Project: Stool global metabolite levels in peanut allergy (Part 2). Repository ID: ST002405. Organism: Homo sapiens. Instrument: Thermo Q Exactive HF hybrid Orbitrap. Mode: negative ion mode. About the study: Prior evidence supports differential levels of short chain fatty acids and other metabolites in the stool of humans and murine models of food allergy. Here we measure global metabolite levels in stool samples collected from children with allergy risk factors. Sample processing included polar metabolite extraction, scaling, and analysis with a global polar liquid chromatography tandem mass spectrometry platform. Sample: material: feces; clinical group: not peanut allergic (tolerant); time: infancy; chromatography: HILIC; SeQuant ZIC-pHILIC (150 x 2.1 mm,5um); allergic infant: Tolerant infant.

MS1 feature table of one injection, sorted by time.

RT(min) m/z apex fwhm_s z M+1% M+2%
3.55 246.0802 6.9e4 13 - - -
3.55 251.1120 6.9e4 10 - - -
3.55 263.1298 6.9e4 8 - - -
3.55 77.9398 6.2e4 11 - - -
3.55 371.1621 6.1e4 32 - - -
3.55 256.1678 6.1e4 17 - - -
3.55 206.6116 6.0e4 15 - - -
3.55 159.0671 5.8e4 12 - - -
3.55 77.8285 5.5e4 17 - - -
3.55 295.1198 4.7e4 17 - - -
3.55 77.7604 4.7e4 12 - - -
3.55 84.3532 4.5e4 11 - - -
3.55 224.0402 4.3e4 17 - - -
3.58 610.3592 2.1e5 8 - - -
3.58 544.2691 2.1e5 8 - - -
3.58 202.0536 2.1e5 13 - - -
3.58 475.1529 2.0e5 7 2 39 -
3.58 113.0088 1.8e5 6 - - -
3.58 113.0289 1.8e5 8 - - -
3.58 364.1336 1.7e5 13 - - -
3.58 113.2475 1.5e5 8 - - -
3.58 113.0592 1.5e5 17 - - -
3.58 196.4047 1.5e5 8 - - -
3.58 489.2702 1.4e5 11 - - -
3.58 68.9841 1.4e5 14 - - -
3.58 112.7224 1.4e5 9 - - -
3.58 381.1765 1.3e5 8 - - -
3.58 197.9506 1.2e5 13 - - -
3.58 203.1283 1.2e5 13 - - -
3.58 175.0580 9.2e4 7 - - -
3.58 218.0452 9.1e4 11 - - -
3.58 232.0647 6.7e4 14 - - -
3.58 544.7725 5.6e4 15 - - -
3.58 181.0862 4.6e4 19 - - -
3.61 228.0727 1.7e5 23 - - -
3.61 283.1187 1.6e5 17 - - -
3.61 202.1280 1.3e5 11 - - -
3.61 293.1048 1.1e5 11 - - -
3.61 370.1862 1.1e5 9 - - -
3.61 213.9634 8.9e4 14 - - -
3.61 112.9386 8.3e4 11 - - -
3.61 169.7705 7.9e4 9 - - -
3.61 292.1123 7.9e4 5 - - -
3.61 86.3602 7.6e4 11 - - -
3.61 335.6486 6.9e4 9 2 38 -
3.61 113.0311 3.8e4 7 - - -
3.64 181.9943 1.8e5 22 - - -
3.64 304.1148 1.5e5 14 - - -
3.64 112.9647 1.1e5 12 - - -
3.64 380.1278 8.7e4 12 - - -
3.64 275.0228 8.6e4 18 - - -
3.64 259.1086 8.5e4 23 - - -
3.64 196.0428 8.3e4 12 - - -
3.64 69.0051 8.3e4 9 - - -
3.64 385.1865 6.8e4 19 - - -
3.64 155.0705 6.4e4 12 - - -
3.67 273.0767 1.9e5 17 - - -
3.67 233.1660 1.8e5 15 - - -
3.67 552.2687 1.6e5 6 - - -
3.67 315.0508 1.6e5 17 1 12 -
3.67 116.0708 1.6e5 13 - - -
3.67 311.6655 1.5e5 15 2 57 -
3.67 202.0284 1.5e5 10 - - -
3.67 203.0011 1.5e5 12 - - -
3.67 222.0907 9.7e4 12 - - -
3.67 624.3387 8.9e4 14 - - -
3.67 248.0960 7.0e4 9 - - -
3.67 293.1503 6.2e4 29 - - -
3.67 643.3697 6.0e4 9 - - -
3.70 617.3007 2.0e5 9 2 51 -
3.70 115.0755 1.7e5 41 - - -
3.70 129.0550 1.2e5 13 - - -
3.70 101.0232 8.6e4 47 - - -
3.70 416.8632 5.8e4 8 - - -
3.70 103.9978 5.6e4 18 - - -
3.70 324.0872 5.6e4 17 - - -
3.70 258.0417 4.9e4 16 - - -
3.72 625.2969 2.0e5 30 1 25 -
3.72 174.0178 1.9e5 19 - - -
3.72 367.1030 1.6e5 32 - - -
3.72 161.0237 1.6e5 12 - - -
3.72 131.0431 1.2e5 25 - - -
3.72 328.0824 1.2e5 19 - - -
3.72 196.0434 9.1e4 8 - - -
3.72 90.9702 6.4e4 17 - - -
3.72 187.0607 5.5e4 8 - - -
3.72 360.1852 5.2e4 12 - - -
3.72 85.0284 4.6e4 5 - - -
3.72 160.0760 4.5e4 9 - - -
3.72 552.7695 4.3e4 13 - - -
3.72 358.1408 4.2e4 12 - - -
3.75 269.0456 1.4e5 18 - - -
3.75 101.0597 9.6e4 9 - - -
3.75 173.9942 7.0e4 8 - - -
3.75 282.0471 6.1e4 29 - - -
3.75 144.0447 5.8e4 15 - - -
3.75 91.0382 5.3e4 13 - - -
3.75 90.0266 5.2e4 12 - - -
3.75 173.1009 5.0e4 9 - - -
3.75 93.0178 4.7e4 13 - - -
3.75 176.0630 4.7e4 16 - - -
3.75 311.1684 4.5e4 11 - - -
3.75 161.0449 4.5e4 39 - - -
3.75 254.1036 4.4e4 11 - - -
3.75 541.2650 3.9e4 14 - - -
3.78 243.0772 2.1e5 20 1 19 -
3.78 100.0394 1.3e5 22 - - -
3.78 131.0972 1.1e5 14 - - -
3.78 114.0551 6.9e4 12 - - -
3.78 123.9011 6.0e4 19 - - -
3.78 87.0075 4.0e4 43 - - -
3.80 137.0236 7.7e4 16 - - -
3.80 143.0707 7.2e4 65 - - -
3.80 166.9567 6.4e4 15 - - -
3.80 258.0202 6.1e4 26 - - -
3.80 106.0401 5.7e4 14 - - -
3.80 205.1076 4.4e4 17 - - -
3.80 98.0236 3.8e4 25 - - -
3.82 174.1014 1.3e5 21 - - -
3.82 114.9353 6.5e4 18 - - -
3.82 135.0919 5.9e4 26 - - -
3.82 213.0552 5.9e4 14 - - -
3.82 488.2404 4.4e4 21 - - -
3.82 181.0500 4.3e4 14 - - -
3.85 261.0072 1.5e5 18 - - -
3.85 127.0504 1.5e5 7 - - -
3.85 166.0581 6.7e4 25 - - -
3.85 253.0503 5.9e4 21 - - -
3.85 231.5485 5.5e4 10 - - -
3.85 115.0392 5.4e4 12 - - -
3.85 149.0002 5.0e4 8 - - -
3.85 142.0866 4.9e4 10 - - -
3.85 208.0611 4.8e4 13 - - -
3.85 618.3028 4.7e4 14 - - -
3.87 130.0866 1.8e5 34 - - -
3.87 131.0980 1.0e5 13 - - -
3.87 116.0708 7.8e4 7 - - -
3.87 222.0603 6.9e4 32 - - -
3.87 188.0748 6.4e4 5 - - -
3.87 141.0914 5.7e4 12 - - -
3.87 255.1236 5.4e4 28 - - -
3.89 274.0391 1.9e5 18 1 14 -
3.89 161.9860 1.4e5 15 - - -
3.89 113.0235 9.5e4 17 - - -
3.89 166.9779 9.5e4 7 - - -
3.89 149.9677 7.6e4 15 - - -
3.89 164.0204 4.9e4 25 - - -
3.89 95.9792 4.8e4 5 - - -
3.91 221.0563 1.7e5 20 - - -
3.91 165.9396 1.4e5 9 - - -
3.91 164.0347 8.5e4 20 - - -
3.91 286.0437 8.2e4 26 - - -
3.91 291.9953 8.2e4 21 - - -
3.91 282.2518 7.5e4 136 - - -
3.91 150.0219 5.0e4 17 - - -
3.91 114.0552 4.8e4 14 - - -
3.91 93.0002 4.2e4 39 - - -
3.94 115.0392 7.3e4 8 - - -
3.94 176.0347 5.8e4 21 - - -
3.94 101.0235 5.8e4 41 - - -
3.94 93.0179 4.5e4 20 - - -
3.96 116.0708 9.8e4 10 - - -
3.96 149.0004 5.8e4 8 - - -
3.96 103.9980 3.9e4 16 - - -
3.96 87.0078 3.9e4 8 - - -
3.98 137.0601 1.0e5 7 - - -
3.98 166.9779 7.1e4 9 - - -
3.98 93.0004 5.3e4 10 - - -
3.98 188.0346 3.9e4 4 - - -
4.00 166.0177 9.2e4 7 - - -
4.00 92.0206 6.7e4 36 - - -
4.00 74.9896 6.7e4 26 - - -
4.00 137.0238 4.7e4 20 - - -
4.03 92.0204 8.1e4 22 - - -
4.03 226.0538 5.6e4 13 - - -
4.03 91.0388 4.6e4 26 - - -
4.03 91.0365 4.5e4 18 - - -
4.03 122.9665 4.1e4 32 - - -
4.06 298.0720 1.0e5 34 - - -
4.06 111.0190 6.7e4 10 - - -
4.06 179.0569 5.3e4 22 - - -
4.06 102.0630 4.8e4 21 - - -
4.06 368.0268 4.6e4 20 - - -
4.06 157.0613 4.4e4 16 - - -
4.08 219.0522 2.1e5 41 - - -
4.08 140.0710 1.5e5 40 - - -
4.08 261.0619 1.1e5 53 - - -
4.08 527.2499 9.2e4 58 1 32 -
4.08 96.9687 8.7e4 64 - - -
4.08 166.9568 6.4e4 32 - - -
4.08 266.0355 4.6e4 18 - - -
4.08 188.9388 4.6e4 22 - - -
4.08 91.0052 4.2e4 24 - - -
4.13 142.0868 4.0e4 16 - - -
4.15 201.0665 1.9e5 21 - - -
4.15 115.0392 8.8e4 22 - - -
4.15 362.0838 6.6e4 33 - - -
4.15 90.9702 4.7e4 36 - - -
4.18 98.0237 8.5e4 15 - - -
4.18 281.1394 7.0e4 72 - - -
